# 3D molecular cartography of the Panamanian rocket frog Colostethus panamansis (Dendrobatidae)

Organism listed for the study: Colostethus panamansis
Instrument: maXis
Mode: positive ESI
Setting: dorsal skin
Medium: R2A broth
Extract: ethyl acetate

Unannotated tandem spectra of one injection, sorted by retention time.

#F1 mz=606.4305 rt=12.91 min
m/z, Intensität
197.0751, 150
239.0985, 337
252.1568, 631
253.1689, 139
299.0624, 123
327.1821, 179
327.2255, 1000
344.9757, 140
346.2400, 162
346.2679, 196
355.0684, 169
376.3169, 534
377.3191, 286
604.4095, 133

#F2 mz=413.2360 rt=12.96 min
m/z, Intensität
171.0028, 38
189.0140, 271
190.0166, 73
191.0166, 22
209.0781, 22
301.1396, 1000
302.1424, 143

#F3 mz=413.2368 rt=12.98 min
m/z, Intensität
144.0804, 463
145.0835, 55
171.0035, 42
189.0147, 335
190.0165, 30
223.0920, 24
301.1383, 1000
302.1458, 98
319.1470, 60
411.2852, 23

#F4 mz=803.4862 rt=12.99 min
m/z, Intensität
301.1403, 109
413.2651, 1000
414.2682, 236
415.2734, 34

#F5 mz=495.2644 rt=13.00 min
m/z, Intensität
99.0457, 464
102.0991, 507
147.0023, 473
193.1178, 551
203.0674, 440
211.0209, 527
239.0906, 662
289.1578, 435
362.1927, 469
363.2014, 1000
381.3059, 700
420.2693, 517
451.2659, 642
475.3236, 498

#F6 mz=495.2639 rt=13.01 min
m/z, Intensität
153.0993, 457
154.0958, 452
192.1093, 462
195.0940, 614
206.0897, 510
237.1154, 500
245.0336, 409
307.1475, 657
311.1107, 429
377.3085, 447
381.2921, 1000
432.2746, 414
435.3416, 443
476.0520, 443

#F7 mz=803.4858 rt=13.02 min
m/z, Intensität
170.9972, 35
197.0747, 30
206.0868, 29
219.1729, 42
301.1381, 175
302.1373, 33
311.1528, 30
409.1810, 48
413.2641, 1000
414.2671, 223
415.2663, 49
431.2829, 34
685.4537, 32
747.4628, 32

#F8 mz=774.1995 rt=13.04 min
m/z, Intensität
223.0599, 326
225.0443, 178
285.0100, 273
299.0598, 674
300.0619, 186
355.0670, 1000
356.0700, 434
357.0657, 225
359.0259, 498
360.0294, 135
371.0986, 432
372.0999, 136
373.0815, 138
429.0854, 233

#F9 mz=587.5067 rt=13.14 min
m/z, Intensität
106.0629, 271
109.0995, 327
137.0567, 268
140.9032, 268
212.1616, 327
323.1460, 327
329.0899, 311
349.1900, 307
356.1402, 284
380.9985, 363
399.3528, 366
471.3056, 271
585.4574, 441
585.5215, 1000

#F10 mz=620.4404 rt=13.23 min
m/z, Intensität
266.1694, 397
267.1543, 336
331.9477, 382
374.2993, 452
376.3140, 961
393.9623, 372
475.9933, 397
477.9862, 665
540.0052, 1000
558.0261, 248
559.5072, 805
560.5188, 663
617.4586, 732
618.4741, 330

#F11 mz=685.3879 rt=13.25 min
m/z, Intensität
179.0604, 752
227.1926, 898
245.0885, 630
253.1066, 637
267.0035, 675
267.0706, 758
307.1415, 866
311.2831, 611
316.9905, 656
412.2595, 624
537.2720, 643
584.9026, 713
682.2795, 739
682.4846, 1000

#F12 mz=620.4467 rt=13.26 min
m/z, Intensität
266.1686, 333
376.3153, 1000
377.3170, 242
393.9621, 248
415.9781, 183
455.9890, 311
477.9932, 222
539.9964, 651
541.0026, 220
558.0143, 587
559.5202, 604
560.5111, 222
617.4799, 562
618.4586, 626

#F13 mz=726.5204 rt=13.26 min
m/z, Intensität
107.0414, 32
148.0645, 39
157.1234, 31
227.1999, 1000
228.2051, 156
237.1086, 47
316.9957, 113
375.2575, 31
495.2464, 35
497.2258, 39
594.5477, 32
608.4018, 38
685.4303, 81
686.4349, 82

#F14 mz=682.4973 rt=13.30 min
m/z, Intensität
227.1991, 1000
228.2036, 178
439.2002, 70
495.2661, 447
496.2691, 186
497.2705, 59
551.3262, 369
552.3301, 196
553.3347, 61
607.3928, 327
608.3897, 127
643.4694, 122
663.4485, 236
664.4564, 125

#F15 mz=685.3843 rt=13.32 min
m/z, Intensität
227.1394, 43
227.1982, 1000
228.1699, 60
228.2018, 203
283.1737, 39
351.2195, 40
496.2639, 90
497.2751, 49
511.1575, 39
552.3301, 58
553.3329, 57
555.3149, 36
609.3882, 49
683.5532, 61

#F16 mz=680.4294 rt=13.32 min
m/z, Intensität
227.2001, 1000
383.1443, 81
439.2005, 135
495.2635, 833
496.2644, 167
551.3273, 896
552.3290, 234
553.3358, 100
607.3905, 729
608.4022, 221
619.4995, 108
642.4670, 86
663.4559, 312
664.4602, 145

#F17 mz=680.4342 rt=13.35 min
m/z, Intensität
227.2009, 167
383.1399, 60
439.2012, 228
495.2053, 60
495.2627, 1000
496.2605, 341
551.3261, 670
552.3341, 266
607.3866, 553
608.3867, 252
619.4878, 107
642.4575, 82
663.4487, 417
664.4551, 215

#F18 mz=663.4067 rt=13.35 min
m/z, Intensität
123.0437, 56
181.0825, 62
363.1747, 64
383.1337, 156
439.2000, 303
440.2164, 106
495.2625, 1000
496.2710, 454
497.2842, 80
551.3268, 465
552.3331, 109
607.3903, 236
608.3967, 67
661.4689, 56

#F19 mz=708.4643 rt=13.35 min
m/z, Intensität
95.0836, 74
123.1178, 70
225.0761, 76
265.1002, 87
357.0585, 76
439.2161, 145
495.2578, 677
496.2615, 194
551.3271, 1000
552.3217, 137
607.3851, 633
608.3967, 111
663.4559, 710
664.4631, 137

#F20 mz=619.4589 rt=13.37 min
m/z, Intensität
266.1708, 1000
267.1750, 213
331.9506, 137
376.3175, 680
377.3138, 153
413.9731, 214
477.9908, 181
540.0052, 635
558.0308, 270
559.5115, 788
560.5214, 147
616.5778, 562
617.4903, 242
617.5805, 173

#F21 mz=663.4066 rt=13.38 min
m/z, Intensität
305.2085, 74
383.1414, 88
439.2061, 152
440.2032, 153
495.2648, 1000
496.2688, 306
496.4075, 73
497.2992, 77
551.3266, 685
552.3278, 179
552.3900, 80
607.3885, 531
608.3901, 299
660.6377, 69

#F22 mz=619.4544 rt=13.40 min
m/z, Intensität
119.0874, 87
193.0819, 122
266.1698, 1000
376.3171, 823
377.3194, 134
415.9652, 100
475.9893, 83
477.9991, 100
540.0079, 251
559.5175, 419
560.5157, 269
616.5741, 263
617.4822, 197
617.5846, 199

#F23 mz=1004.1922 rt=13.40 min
m/z, Intensität
299.0607, 388
300.0619, 228
355.0684, 1000
356.0693, 631
357.0673, 616
359.0277, 436
360.0275, 267
361.0242, 278
371.0994, 505
372.0983, 305
373.0944, 402
429.0865, 254
430.0881, 256
431.0888, 277

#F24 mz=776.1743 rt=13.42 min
m/z, Intensität
167.0537, 134
223.0642, 254
225.0432, 119
281.0529, 120
285.0083, 234
299.0604, 563
300.0598, 218
355.0685, 1000
356.0684, 207
357.0682, 120
359.0312, 350
371.1018, 272
373.0918, 147
429.0892, 196

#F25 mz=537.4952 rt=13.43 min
m/z, Intensität
207.1766, 37
249.1195, 28
254.2486, 51
269.1282, 33
281.2939, 114
282.2778, 1000
283.2828, 176
284.2879, 47
299.3065, 121
300.3090, 44
310.3341, 37
327.3409, 35
355.0714, 32
461.2736, 33

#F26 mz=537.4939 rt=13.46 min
m/z, Intensität
101.0683, 38
193.0882, 38
253.2659, 39
254.2466, 68
281.2942, 194
282.2798, 1000
283.2882, 165
299.2260, 35
299.3085, 192
300.2942, 56
310.3213, 62
353.1919, 35
365.2423, 38
534.3359, 31

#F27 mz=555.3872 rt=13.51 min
m/z, Intensität
110.0675, 386
113.0627, 448
119.0669, 448
123.0413, 652
125.1625, 367
165.0154, 371
167.0299, 436
227.2056, 610
231.1649, 409
237.1068, 490
254.1377, 382
311.1401, 378
464.3214, 463
553.3925, 1000

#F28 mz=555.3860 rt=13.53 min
m/z, Intensität
128.1173, 398
138.0254, 500
138.0613, 528
189.0185, 398
209.0809, 593
233.1091, 449
237.1127, 481
337.1623, 384
349.2019, 546
352.3373, 370
403.2447, 449
445.0019, 380
553.3623, 500
553.4250, 1000

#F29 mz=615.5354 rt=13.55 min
m/z, Intensität
114.0900, 156
121.0957, 196
135.1228, 177
205.1187, 156
238.1179, 161
241.0921, 221
266.1753, 1000
301.0668, 266
357.0600, 199
376.3163, 749
383.1054, 160
559.4531, 170
559.5241, 282
613.4352, 156

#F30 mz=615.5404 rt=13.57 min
m/z, Intensität
164.9207, 238
181.0847, 352
183.0856, 200
231.1469, 227
266.1673, 1000
301.0594, 242
356.0723, 285
358.0976, 225
365.1892, 442
376.3215, 833
435.2285, 208
527.4365, 200
559.5027, 594
613.5626, 304

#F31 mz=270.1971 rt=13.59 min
m/z, Intensität
98.0573, 49
112.0751, 61
126.0898, 162
140.1071, 279
167.1194, 240
168.1015, 408
169.0839, 77
169.1032, 47
171.0623, 45
207.1493, 125
224.1286, 69
225.1278, 46
225.1592, 1000
226.1528, 245

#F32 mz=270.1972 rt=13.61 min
m/z, Intensität
98.0590, 103
105.0726, 36
112.0782, 36
126.0910, 166
140.1068, 180
167.0743, 80
167.1185, 119
168.1019, 405
169.0899, 111
179.1151, 83
207.1460, 195
224.1303, 36
225.1598, 1000
226.1426, 210

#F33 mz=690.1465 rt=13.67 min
m/z, Intensität
167.0553, 316
225.0429, 263
239.0940, 389
240.0947, 253
241.0907, 299
357.0663, 446
358.0656, 239
359.0275, 391
360.0284, 503
361.0245, 1000
362.0273, 465
430.0841, 276
431.0868, 377
432.0844, 501

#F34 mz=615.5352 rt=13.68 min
m/z, Intensität
99.0456, 171
164.0853, 179
165.0745, 165
184.1319, 153
218.0966, 174
266.1711, 296
287.0111, 191
288.9963, 156
376.3291, 453
441.3034, 156
559.5132, 1000
560.5198, 488
613.4404, 200
613.5577, 225

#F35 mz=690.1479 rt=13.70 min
m/z, Intensität
167.0556, 366
225.0441, 415
239.0957, 469
241.0935, 363
343.0171, 311
356.0684, 352
357.0692, 580
359.0294, 646
360.0296, 510
361.0276, 1000
362.0277, 618
430.0925, 364
431.0873, 550
432.0881, 464

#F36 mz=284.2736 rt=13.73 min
m/z, Intensität
97.0654, 650
98.0613, 661
102.0896, 475
109.0852, 616
113.0816, 593
168.0837, 627
186.1869, 469
207.1481, 554
224.1199, 486
225.1609, 1000
228.1925, 469
239.1567, 638
240.2712, 554
255.9390, 559

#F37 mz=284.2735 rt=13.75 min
m/z, Intensität
97.0839, 239
98.0593, 213
102.0921, 253
116.1073, 441
140.1058, 388
167.1164, 157
191.0250, 160
210.1044, 191
225.1508, 1000
238.1108, 155
266.2778, 171

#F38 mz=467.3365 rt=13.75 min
m/z, Intensität
123.0844, 484
173.0880, 765
237.1092, 562
251.1221, 556
253.1174, 445
259.1177, 458
277.1378, 628
337.3321, 516
341.2215, 464
406.3807, 706
409.2205, 471
415.2569, 549
464.3091, 556
465.2437, 1000

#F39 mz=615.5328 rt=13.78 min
m/z, Intensität
163.0734, 208
209.0816, 285
233.1883, 169
251.0502, 182
253.1550, 193
266.1700, 529
277.1406, 275
278.1475, 172
337.1596, 228
376.3175, 525
417.0312, 280
497.0079, 169
555.4362, 203
559.5112, 1000

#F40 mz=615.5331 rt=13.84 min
m/z, Intensität
167.0565, 282
195.0929, 345
239.0861, 293
248.9974, 348
253.1102, 325
266.1723, 336
277.1462, 316
376.3264, 382
501.2593, 411
559.4115, 308
559.5194, 1000
613.3497, 445
613.4513, 322
613.5600, 382

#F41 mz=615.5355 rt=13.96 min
m/z, Intensität
124.1200, 394
181.0828, 628
253.1152, 332
257.0951, 351
280.1484, 595
281.0750, 372
309.1394, 456
311.1495, 365
323.1929, 380
325.1600, 602
357.0691, 416
559.4286, 372
559.5229, 971
613.5506, 1000

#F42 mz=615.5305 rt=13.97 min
m/z, Intensität
122.0627, 372
193.0845, 358
195.1029, 470
239.0917, 537
247.1676, 416
266.9974, 453
301.0215, 355
357.0595, 591
381.1313, 530
559.5132, 1000
560.5264, 362
599.4261, 365
613.5215, 503
613.5681, 571

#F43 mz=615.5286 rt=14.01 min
m/z, Intensität
132.0135, 409
173.0198, 396
176.0614, 466
203.0304, 541
216.9143, 577
219.9164, 403
237.1112, 399
238.9861, 399
251.0296, 487
256.8229, 369
355.0637, 698
389.1461, 396
559.5063, 739
613.5541, 1000

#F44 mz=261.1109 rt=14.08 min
m/z, Intensität
124.0885, 453
136.0863, 1000
137.0973, 635
159.0625, 624
167.0716, 406
173.1082, 671
259.1665, 730

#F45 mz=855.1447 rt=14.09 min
m/z, Intensität
216.9255, 699
218.9170, 401
226.9519, 884
285.0096, 502
299.0620, 538
305.0198, 364
355.0688, 1000
356.0722, 792
357.0695, 706
358.0647, 492
359.0309, 399
373.0703, 397
431.1006, 408
447.1229, 366

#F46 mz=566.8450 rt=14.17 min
m/z, Intensität
158.9645, 381
226.9511, 1000
227.9537, 36
282.2762, 94
310.3129, 119
362.9281, 26

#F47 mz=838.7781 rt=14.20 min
m/z, Intensität
158.9628, 96
226.9506, 1000
227.9540, 35
294.9364, 102
362.9258, 388
363.9371, 22
430.9118, 380
431.9178, 26
498.8979, 103
566.8867, 60
634.8735, 25

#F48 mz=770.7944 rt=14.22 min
m/z, Intensität
158.9658, 150
226.9531, 1000
227.9593, 67
228.9529, 34
294.9360, 53
362.9279, 173
430.9135, 143

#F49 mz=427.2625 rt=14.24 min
m/z, Intensität
107.0851, 74
167.1048, 174
185.1123, 89
195.0996, 179
210.1485, 88
270.1735, 67
280.1484, 104
298.1615, 1000
299.1656, 223
364.2156, 81
381.2811, 134
382.2299, 622
383.2343, 141
409.2729, 126

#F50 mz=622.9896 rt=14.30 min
m/z, Intensität
331.9564, 87
333.9507, 64
351.9532, 69
393.9679, 250
413.9704, 131
415.9699, 152
416.9524, 79
455.9854, 96
457.9850, 103
475.9883, 175
477.9858, 344
540.0035, 1000
541.0046, 141
558.0215, 287

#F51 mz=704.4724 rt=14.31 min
m/z, Intensität
140.0675, 55
149.1305, 53
237.2169, 58
239.2376, 164
250.1147, 53
282.2792, 96
294.2749, 61
313.2752, 103
325.2725, 99
437.1621, 71
563.5036, 1000
564.5056, 533
565.5053, 79
662.1075, 56

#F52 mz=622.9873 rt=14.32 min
m/z, Intensität
290.9279, 71
291.9391, 84
329.9579, 66
331.9516, 108
351.9599, 73
393.9685, 162
413.9765, 83
415.9751, 105
455.9904, 194
475.9916, 190
477.9880, 275
540.0055, 1000
541.0032, 87
558.0155, 315

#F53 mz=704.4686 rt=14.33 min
m/z, Intensität
95.0829, 72
123.1186, 95
141.0715, 77
291.7075, 74
294.2832, 111
313.2679, 106
324.9030, 78
399.8080, 82
561.5042, 74
563.5050, 1000
564.5064, 474
565.5132, 131
599.2221, 74
642.0605, 83

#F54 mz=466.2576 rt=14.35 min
m/z, Intensität
110.1000, 73
127.0912, 68
137.0694, 60
137.1289, 61
149.1026, 72
251.2356, 96
276.0873, 98
294.2800, 141
294.3387, 66
295.2815, 80
325.2704, 1000
326.2787, 205
431.8098, 69
449.8265, 61

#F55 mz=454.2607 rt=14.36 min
m/z, Intensität
116.9298, 57
125.0964, 61
155.0062, 73
165.8666, 58
176.9655, 55
225.0410, 47
248.0776, 49
273.0190, 62
282.2782, 217
283.2778, 49
289.3195, 47
313.2725, 1000
314.2777, 110
353.9178, 55

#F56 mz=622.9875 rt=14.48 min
m/z, Intensität
289.9407, 104
331.9527, 164
351.9589, 90
393.9662, 233
395.9608, 81
413.9750, 177
415.9736, 138
455.9881, 233
457.9824, 92
475.9927, 237
477.9906, 414
540.0052, 1000
541.0085, 126
558.0168, 366

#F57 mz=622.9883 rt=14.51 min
m/z, Intensität
331.9557, 115
351.9635, 107
373.9636, 55
393.9700, 170
413.9794, 179
415.9721, 120
455.9827, 209
457.9844, 69
475.9950, 186
477.9883, 397
478.9913, 77
540.0071, 1000
541.0081, 148
558.0170, 318

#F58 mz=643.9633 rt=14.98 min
m/z, Intensität
147.9894, 315
193.0586, 292
296.8264, 276
317.0684, 479
371.7461, 296
378.8559, 296
429.7393, 327
433.7549, 280
448.8752, 311
479.6514, 304
522.4190, 300
554.8828, 323
602.0332, 1000
622.0862, 296

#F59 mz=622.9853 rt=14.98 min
m/z, Intensität
289.9405, 66
331.9521, 96
351.9595, 74
353.9556, 51
393.9691, 206
413.9747, 111
415.9752, 107
455.9877, 156
457.9840, 65
475.9955, 248
477.9888, 350
540.0062, 1000
541.0074, 98
558.0168, 332

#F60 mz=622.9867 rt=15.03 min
m/z, Intensität
289.9422, 104
290.9282, 99
331.9574, 117
351.9616, 130
393.9684, 277
413.9780, 135
415.9730, 188
455.9874, 240
457.9855, 70
475.9926, 200
477.9907, 388
540.0066, 1000
541.0107, 175
558.0201, 347

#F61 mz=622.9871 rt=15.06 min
m/z, Intensität
289.9442, 65
329.9564, 60
331.9520, 130
351.9576, 88
393.9703, 231
413.9768, 124
415.9720, 145
455.9851, 185
457.9853, 62
475.9909, 239
477.9886, 401
540.0057, 1000
541.0090, 107
558.0161, 335

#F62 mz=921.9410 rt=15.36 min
m/z, Intensität
209.1099, 517
210.0800, 407
242.0943, 482
243.0589, 457
303.2411, 573
313.0740, 502
586.0392, 528
613.9112, 427
622.0332, 1000
653.6446, 452
682.3124, 417
682.6675, 432
697.5560, 442
769.6281, 427

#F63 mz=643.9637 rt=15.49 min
m/z, Intensität
125.9938, 204
244.0053, 183
248.9731, 200
269.8491, 188
332.0012, 223
406.3029, 195
409.8907, 188
465.7298, 216
480.9128, 225
530.7338, 185
577.9092, 235
602.0196, 1000
603.0290, 230
615.1519, 209

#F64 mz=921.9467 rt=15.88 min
m/z, Intensität
301.1430, 638
395.2014, 455
456.4997, 507
622.0335, 1000
623.0297, 605
644.0132, 573
670.6638, 390
684.5262, 469
698.1777, 596
707.6224, 399
722.8651, 399
787.3474, 404
789.9802, 394
831.4971, 390

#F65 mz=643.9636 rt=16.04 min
m/z, Intensität
347.1603, 414
372.9138, 518
381.8751, 388
395.9128, 429
528.6282, 424
549.0322, 487
552.6575, 597
563.7783, 414
566.6258, 503
571.7452, 398
582.0200, 623
599.7319, 393
602.0394, 1000
640.9841, 503

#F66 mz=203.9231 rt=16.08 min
m/z, Intensität
114.9573, 306
116.9510, 303
134.9801, 294
148.9660, 619
160.9232, 327
166.9483, 348
166.9717, 432
167.9155, 1000
167.9503, 297
169.9322, 696
183.9824, 303
186.0570, 312
186.9297, 739
187.9190, 327

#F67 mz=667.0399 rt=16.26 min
m/z, Intensität
477.9909, 20
540.0068, 105
558.0155, 28
622.0286, 1000
623.0337, 143
624.0361, 52

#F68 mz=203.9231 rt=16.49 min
m/z, Intensität
118.9608, 383
148.9392, 305
149.9027, 521
158.0098, 279
166.9472, 1000
167.9166, 617
168.9215, 877
169.9063, 309
175.9119, 297
177.9151, 346
183.9157, 546
185.9268, 851
186.9398, 413
187.9500, 279

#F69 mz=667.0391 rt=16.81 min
m/z, Intensität
540.0066, 104
558.0117, 25
622.0291, 1000
623.0305, 133
624.0248, 22

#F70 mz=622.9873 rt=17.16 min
m/z, Intensität
289.9441, 73
331.9528, 147
351.9583, 102
353.9575, 55
393.9699, 260
413.9760, 144
415.9753, 179
455.9868, 227
457.9852, 63
475.9937, 237
477.9908, 381
540.0072, 1000
541.0102, 127
558.0186, 323

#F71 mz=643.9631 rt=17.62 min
m/z, Intensität
391.0942, 423
444.9301, 402
459.3678, 471
503.7628, 381
536.9442, 408
602.0141, 1000
602.0642, 471
641.4984, 460

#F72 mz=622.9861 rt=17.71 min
m/z, Intensität
269.9362, 51
289.9417, 67
331.9524, 113
351.9619, 78
353.9552, 59
393.9705, 280
413.9751, 135
415.9720, 152
455.9874, 201
475.9927, 220
477.9887, 387
540.0060, 1000
541.0076, 129
558.0159, 337

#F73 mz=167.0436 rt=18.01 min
m/z, Intensität
115.0052, 72
131.9482, 59
133.0137, 332
151.0253, 1000
152.0228, 97
153.0241, 125
155.0312, 91
156.9987, 77

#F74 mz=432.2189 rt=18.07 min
m/z, Intensität
109.0433, 141
112.0761, 228
125.0687, 369
137.0717, 1000
182.1297, 459
201.1252, 131
221.1644, 476
249.1548, 244
266.2237, 181
267.2227, 160
271.0899, 129
331.2147, 148
374.1929, 132
388.1842, 163

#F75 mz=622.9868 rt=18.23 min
m/z, Intensität
289.9429, 78
331.9538, 115
351.9607, 74
353.9538, 60
393.9706, 237
413.9762, 136
415.9732, 122
455.9879, 185
457.9851, 54
475.9928, 241
477.9890, 413
540.0058, 1000
541.0066, 130
558.0175, 303

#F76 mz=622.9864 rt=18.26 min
m/z, Intensität
289.9426, 79
331.9531, 148
351.9577, 102
393.9710, 210
413.9746, 140
415.9726, 170
455.9855, 219
457.9830, 79
475.9930, 271
477.9883, 415
478.9861, 57
540.0060, 1000
541.0092, 97
558.0158, 338

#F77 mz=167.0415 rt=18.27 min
m/z, Intensität
115.0022, 612
115.9865, 490
124.0728, 335
132.9950, 379
133.0154, 733
135.0130, 480
150.9737, 325
151.0229, 1000

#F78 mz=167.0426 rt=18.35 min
m/z, Intensität
118.0645, 399
124.0840, 331
133.0140, 939
139.1130, 324
151.0224, 1000
151.0573, 345
153.0196, 427
157.0034, 253

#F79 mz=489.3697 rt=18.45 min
m/z, Intensität
123.0400, 80
169.0662, 94
169.0919, 64
177.1601, 70
185.0646, 60
188.9856, 70
191.1125, 65
221.0222, 75
267.1331, 70
284.1078, 71
351.2869, 60
444.3469, 1000
445.3539, 281
446.3499, 98

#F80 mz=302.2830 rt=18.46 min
m/z, Intensität
96.0535, 448
106.0861, 705
113.0580, 443
117.0703, 497
128.0616, 525
133.1000, 546
195.0288, 459
201.1606, 481
219.1783, 465
223.0514, 448
238.9248, 574
258.2768, 738
268.9800, 1000
284.2984, 732

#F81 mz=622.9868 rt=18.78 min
m/z, Intensität
289.9410, 67
331.9522, 149
351.9573, 62
353.9550, 55
393.9687, 223
413.9762, 143
415.9724, 133
455.9878, 162
457.9844, 54
475.9937, 218
477.9879, 350
540.0054, 1000
541.0104, 118
558.0166, 312

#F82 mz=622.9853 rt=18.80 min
m/z, Intensität
269.9360, 70
289.9422, 75
291.9396, 85
331.9517, 158
351.9593, 108
393.9681, 260
413.9798, 111
415.9712, 184
455.9873, 250
475.9930, 253
477.9882, 405
540.0056, 1000
541.0090, 102
558.0159, 385

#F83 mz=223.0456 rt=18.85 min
m/z, Intensität
111.0566, 227
115.9650, 277
117.0699, 203
149.0236, 222
165.0175, 251
169.0398, 346
191.0020, 261
192.0058, 662
192.9643, 203
196.9730, 264
197.0045, 235
197.9731, 211
207.0298, 1000
209.0148, 818

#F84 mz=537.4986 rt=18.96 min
m/z, Intensität
226.0680, 65
254.2438, 80
270.0028, 61
277.1779, 72
281.0910, 61
281.2315, 60
281.2920, 119
282.2749, 1000
283.0764, 60
283.2823, 234
299.3076, 385
305.1351, 76
338.9815, 62
486.2833, 69

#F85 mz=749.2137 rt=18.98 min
m/z, Intensität
121.1020, 357
165.1605, 269
197.1230, 310
267.1049, 272
269.1255, 307
334.1686, 275
356.1414, 291
381.1870, 269
409.2419, 320
559.0664, 307
585.2037, 291
656.0505, 272
659.2616, 1000
747.3743, 664

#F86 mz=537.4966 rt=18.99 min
m/z, Intensität
125.0811, 60
138.1038, 69
207.1254, 59
223.1011, 60
233.1440, 62
254.1074, 61
277.1394, 65
281.2885, 91
282.2794, 1000
283.2834, 230
299.2972, 162
299.3357, 62
310.3091, 137
421.2497, 64

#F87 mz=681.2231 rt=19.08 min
m/z, Intensität
125.0676, 150
173.0782, 219
174.0809, 155
179.1068, 144
219.1431, 156
221.1145, 240
287.1440, 184
359.0296, 203
591.2814, 1000
592.2844, 258
593.2881, 174
635.2629, 240
636.2604, 248
679.4772, 172

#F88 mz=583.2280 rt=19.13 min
m/z, Intensität
123.0449, 407
176.0635, 432
183.1348, 473
206.0069, 407
241.1378, 639
250.1147, 544
265.1007, 373
296.2819, 411
337.1744, 465
341.0577, 432
393.2466, 403
529.0341, 390
537.2645, 1000
558.0208, 909

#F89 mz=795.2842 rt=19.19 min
m/z, Intensität
123.0465, 495
195.1175, 460
197.0820, 570
208.1490, 520
220.9137, 485
241.1399, 595
288.1726, 525
328.9614, 550
359.2206, 515
396.1477, 495
417.1873, 540
578.4775, 495
587.5507, 475
705.3499, 1000

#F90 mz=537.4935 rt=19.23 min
m/z, Intensität
173.1295, 25
175.0415, 27
207.1290, 32
254.2429, 43
281.2921, 129
282.0827, 27
282.2774, 1000
283.0293, 35
283.2814, 131
299.3028, 111
310.2998, 47
344.9791, 28
385.2867, 26
435.1027, 29

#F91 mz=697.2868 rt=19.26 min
m/z, Intensität
123.0407, 488
149.0170, 493
153.0667, 761
173.0844, 432
197.0788, 1000
210.0796, 474
229.1475, 469
241.1402, 610
255.1241, 455
279.1364, 549
285.1249, 676
357.1534, 422
453.0816, 427
457.2043, 413
